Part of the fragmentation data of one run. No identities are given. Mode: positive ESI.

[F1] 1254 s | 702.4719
Product m/z,int
702.4720,1000
226.9526,272
420.2168,182
90.9765,103
362.9246,57
421.2184,41

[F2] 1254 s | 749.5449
Product m/z,int
749.5483,1000

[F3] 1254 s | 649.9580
Product m/z,int
649.4591,1000
649.9603,785

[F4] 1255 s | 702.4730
Product m/z,int
702.4722,1000
420.2164,175
226.9520,144
421.2181,60
90.9764,32

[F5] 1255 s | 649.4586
Product m/z,int
649.4589,1000
311.2938,15

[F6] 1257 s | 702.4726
Product m/z,int
702.4725,1000
420.2162,228
226.9526,83
421.2200,42
90.9768,37

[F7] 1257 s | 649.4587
Product m/z,int
649.4589,1000
309.2788,15
311.2953,14

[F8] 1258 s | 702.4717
Product m/z,int
702.4717,1000
420.2158,209
226.9519,53
421.2200,38
90.9772,25

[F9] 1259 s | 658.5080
Product m/z,int
156.0329,1000
376.2530,501
138.0224,356
394.2635,281
377.2561,156
420.2785,150
395.2665,80
157.0362,55
656.4360,51

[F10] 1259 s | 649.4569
Product m/z,int
649.4589,1000
311.2961,16

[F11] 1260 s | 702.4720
Product m/z,int
702.4725,1000
420.2162,198
226.9525,46
421.2195,39
90.9765,19
422.2185,16

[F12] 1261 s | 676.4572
Product m/z,int
676.4562,1000
420.2163,199
398.2346,78
416.2453,75
424.2511,65
421.2199,53

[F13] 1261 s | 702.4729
Product m/z,int
702.4721,1000
420.2164,195
226.9527,36
421.2193,32

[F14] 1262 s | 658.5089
Product m/z,int
156.0329,1000
376.2523,568
394.2624,326
138.0223,308
420.2780,156
377.2572,105
395.2662,75
421.2802,52
656.4363,49
378.2533,39

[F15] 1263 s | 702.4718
Product m/z,int
702.4722,1000
420.2162,171
421.2199,39
226.9502,25

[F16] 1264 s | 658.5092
Product m/z,int
156.0327,1000
376.2523,533
138.0224,374
394.2629,306
420.2788,133
377.2551,115
395.2652,52
157.0344,44
656.4382,39
158.0289,36

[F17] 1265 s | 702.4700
Product m/z,int
702.4719,1000
420.2162,208
421.2191,47
226.9517,16

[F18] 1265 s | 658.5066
Product m/z,int
156.0329,1000
376.2531,517
138.0225,423
394.2629,315
420.2799,198
377.2564,155
656.4363,63
395.2691,60
421.2808,48
157.0344,44

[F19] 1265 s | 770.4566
Product m/z,int
702.4730,1000
703.4753,385
420.2171,150
704.4747,116
226.9514,47

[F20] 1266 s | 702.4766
Product m/z,int
702.4724,1000
420.2165,202
421.2199,38
226.9525,24

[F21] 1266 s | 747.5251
Product m/z,int
747.5238,1000

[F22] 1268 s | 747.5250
Product m/z,int
747.5242,1000
197.0813,43
677.4573,31

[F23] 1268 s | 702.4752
Product m/z,int
702.4733,1000
420.2171,204
421.2198,44
226.9523,29

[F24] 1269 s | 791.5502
Product m/z,int
791.5506,1000

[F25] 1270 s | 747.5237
Product m/z,int
747.5243,1000
677.4647,122

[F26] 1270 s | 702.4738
Product m/z,int
702.4727,1000
420.2166,200
421.2199,43

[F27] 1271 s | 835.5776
Product m/z,int
835.5771,1000
702.4728,282
703.4769,64
420.2160,43

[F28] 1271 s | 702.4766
Product m/z,int
702.4712,1000
420.2163,180
421.2173,34
226.9512,12

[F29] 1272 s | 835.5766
Product m/z,int
835.5762,1000
702.4722,344
420.2177,61
703.4757,53

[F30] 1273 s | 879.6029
Product m/z,int
879.6023,1000
676.4582,52
702.4733,24

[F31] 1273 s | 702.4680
Product m/z,int
702.4725,1000
420.2167,200
421.2188,43
226.9519,13
422.2132,13

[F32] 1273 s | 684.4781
Product m/z,int
684.4799,1000
418.2460,37
649.4581,35
682.4968,33
649.9584,33

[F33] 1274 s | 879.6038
Product m/z,int
879.6038,1000
676.4570,56
702.4724,33

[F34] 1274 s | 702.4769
Product m/z,int
702.4723,1000
420.2163,201
421.2206,48
422.2130,12

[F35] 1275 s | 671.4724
Product m/z,int
671.4708,1000
670.9656,40
670.4606,33

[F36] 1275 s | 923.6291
Product m/z,int
923.6289,1000

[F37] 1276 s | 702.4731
Product m/z,int
702.4722,1000
420.2160,205
421.2196,44
422.2211,13
671.4755,12
226.9524,10

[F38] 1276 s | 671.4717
Product m/z,int
671.4709,1000
668.9255,46
669.4261,34

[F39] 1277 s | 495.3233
Product m/z,int
495.3223,1000

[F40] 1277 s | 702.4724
Product m/z,int
702.4727,1000
420.2161,189
421.2193,43
671.4700,10

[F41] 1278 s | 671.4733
Product m/z,int
671.4726,1000
668.9237,23
309.2805,23

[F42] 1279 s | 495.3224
Product m/z,int
495.3219,1000

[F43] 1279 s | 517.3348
Product m/z,int
517.3353,1000
517.3711,69
516.8287,27

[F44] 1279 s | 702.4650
Product m/z,int
702.4717,1000
420.2162,189
421.2185,33
671.4725,12
422.2180,9

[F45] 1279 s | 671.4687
Product m/z,int
671.4715,1000
311.2927,20
309.2804,19

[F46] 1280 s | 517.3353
Product m/z,int
517.3360,1000
517.3717,35
516.3282,22

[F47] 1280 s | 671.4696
Product m/z,int
671.4720,1000
311.2950,16
309.2800,14

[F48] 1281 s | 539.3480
Product m/z,int
539.3489,1000
538.3395,40
538.8442,33

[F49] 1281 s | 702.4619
Product m/z,int
702.4722,1000
420.2159,199
421.2204,48
671.4680,18
422.2122,16
671.9741,9

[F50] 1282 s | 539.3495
Product m/z,int
539.3487,1000
538.3388,26

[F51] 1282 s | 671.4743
Product m/z,int
671.4713,1000
311.2969,16
309.2797,15

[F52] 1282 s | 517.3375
Product m/z,int
517.3354,1000
517.3727,69
516.3299,41

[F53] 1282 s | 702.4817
Product m/z,int
702.4721,1000
420.2165,192
421.2196,48
671.4686,18
422.2132,14
226.9517,11

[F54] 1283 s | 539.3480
Product m/z,int
539.3488,1000
311.2949,18

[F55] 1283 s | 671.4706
Product m/z,int
671.4713,1000
309.2796,15
311.2962,13

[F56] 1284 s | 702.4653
Product m/z,int
702.4723,1000
420.2158,193
421.2195,37
671.4697,17
671.9734,15

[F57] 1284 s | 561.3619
Product m/z,int
561.3618,1000
559.3824,56

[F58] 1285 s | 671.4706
Product m/z,int
671.4727,1000
309.2787,17
311.2948,11

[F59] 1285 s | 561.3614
Product m/z,int
561.3621,1000
559.3831,62

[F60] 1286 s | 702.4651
Product m/z,int
702.4719,1000
420.2160,210
421.2190,54
671.4710,26
422.2168,10
226.9529,9

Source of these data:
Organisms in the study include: Alphaproteobacteria, Gammaproteobacteria, Epsilonproteobacteria, Rubrobacteridae
MS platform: maXis
Extract: acetone extract of biomass
Material: bacterial cells
Method: C18 reversed phase, positive ESI, maXis QToF
Study: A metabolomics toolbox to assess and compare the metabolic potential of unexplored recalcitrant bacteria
